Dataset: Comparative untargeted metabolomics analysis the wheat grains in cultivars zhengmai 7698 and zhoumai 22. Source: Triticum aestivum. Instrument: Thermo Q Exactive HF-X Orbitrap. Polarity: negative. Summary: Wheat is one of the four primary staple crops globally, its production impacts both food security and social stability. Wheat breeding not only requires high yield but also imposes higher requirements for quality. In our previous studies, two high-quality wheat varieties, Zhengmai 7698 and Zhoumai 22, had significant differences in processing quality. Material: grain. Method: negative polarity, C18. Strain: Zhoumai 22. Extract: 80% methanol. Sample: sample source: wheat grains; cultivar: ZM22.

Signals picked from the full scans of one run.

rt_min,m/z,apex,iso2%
11.62,635.8265,1.4e6,-
11.62,744.4913,1.4e6,-
11.63,768.7926,8.5e6,-
11.64,173.9256,4.8e6,-
11.65,760.5589,6.2e6,15
11.65,174.9434,2.0e6,-
11.65,616.8402,1.9e6,-
11.65,966.7384,1.4e6,-
11.66,304.9059,3.7e6,-
11.66,750.5299,1.7e6,37
11.66,174.9361,1.4e6,-
11.67,684.8276,1.6e6,-
11.67,819.5041,1.5e6,-
11.67,636.8089,1.3e6,-
11.68,511.3043,9.3e6,5
11.68,830.7629,4.2e6,-
11.68,435.8755,4.1e6,-
11.68,703.8134,1.5e6,-
11.68,669.8201,1.4e6,-
11.69,174.9475,4.0e6,-
11.69,486.8822,3.5e6,-
11.69,304.8980,2.3e6,-
11.69,548.8536,1.4e6,-
11.70,734.7990,1.3e6,-
11.71,855.5036,2.0e6,-
11.72,898.7506,2.7e6,-
11.72,875.4600,1.9e6,-
11.72,606.8180,1.7e6,-
11.73,174.9464,3.8e6,-
11.73,174.9971,2.9e6,-
11.73,633.8204,2.3e6,-
11.73,506.8511,2.3e6,-
11.73,674.8046,1.7e6,-
11.74,741.5278,5.6e6,-
11.74,438.8646,3.4e6,-
11.74,694.7869,2.6e6,-
11.74,174.9670,2.1e6,-
11.75,762.7750,4.1e6,-
11.75,174.9144,2.7e6,-
11.75,813.4913,1.9e6,-
11.75,634.8214,1.6e6,-
11.76,565.8331,1.4e6,-
11.77,174.9626,3.1e6,-
11.80,648.7907,3.3e6,-
11.85,370.8917,1.0e7,-
11.85,438.8793,2.9e6,-
11.85,628.8065,2.0e6,-
11.85,568.8379,1.8e6,-
11.85,622.7897,1.8e6,-
11.85,636.8254,1.5e6,-
11.85,444.8965,1.4e6,-
11.86,232.9145,6.9e6,-
11.86,308.9213,5.5e6,-
11.86,321.9043,5.0e6,-
11.86,430.8604,4.9e6,-
11.86,178.9624,4.5e6,-
11.86,424.8435,4.4e6,-
11.86,492.8312,3.7e6,-
11.86,230.9046,3.5e6,-
11.86,376.9088,3.0e6,-
11.86,201.8888,2.9e6,-
11.86,205.8393,2.8e6,-
11.86,207.8363,2.7e6,-
11.86,157.8622,2.4e6,-
11.86,234.9116,2.3e6,-
11.86,500.8487,2.2e6,-
11.86,364.8695,2.0e6,-
11.86,506.8687,1.9e6,-
11.86,173.8937,1.9e6,-
11.86,440.8157,1.9e6,-
11.86,203.8857,1.8e6,-
11.86,244.9404,1.8e6,-
11.86,278.9076,1.7e6,-
11.86,168.9336,1.7e6,-
11.86,446.8334,1.6e6,-
11.86,170.8325,1.5e6,-
11.86,159.8593,1.5e6,-
11.86,386.8637,1.4e6,-
11.86,168.9195,1.4e6,-
11.86,111.9741,1.4e6,-
11.86,215.8681,1.3e6,-
11.87,191.9457,8.8e6,-
11.87,150.9471,8.0e6,-
11.87,172.8672,7.7e6,-
11.87,128.8770,7.6e6,-
11.87,154.8976,4.0e6,-
11.87,560.8186,3.4e6,-
11.87,156.8947,2.7e6,-
11.87,152.9442,2.4e6,-
11.87,284.8565,2.3e6,-
11.87,158.8459,2.3e6,-
11.87,187.8604,2.2e6,-
11.87,136.9678,2.0e6,-
11.87,260.9021,1.8e6,-
11.87,360.8631,1.7e6,-
11.87,286.8536,1.7e6,-
11.87,432.8571,1.6e6,-
11.87,122.8930,1.5e6,-
11.87,195.9529,1.5e6,-
11.87,181.9167,1.4e6,-
11.87,259.9337,1.4e6,-
11.87,426.8392,1.4e6,-
11.87,232.9016,1.4e6,-
11.87,166.8323,1.3e6,-
11.88,310.8577,6.7e6,33
11.88,576.7922,1.5e6,-
11.89,121.0284,5.4e6,-
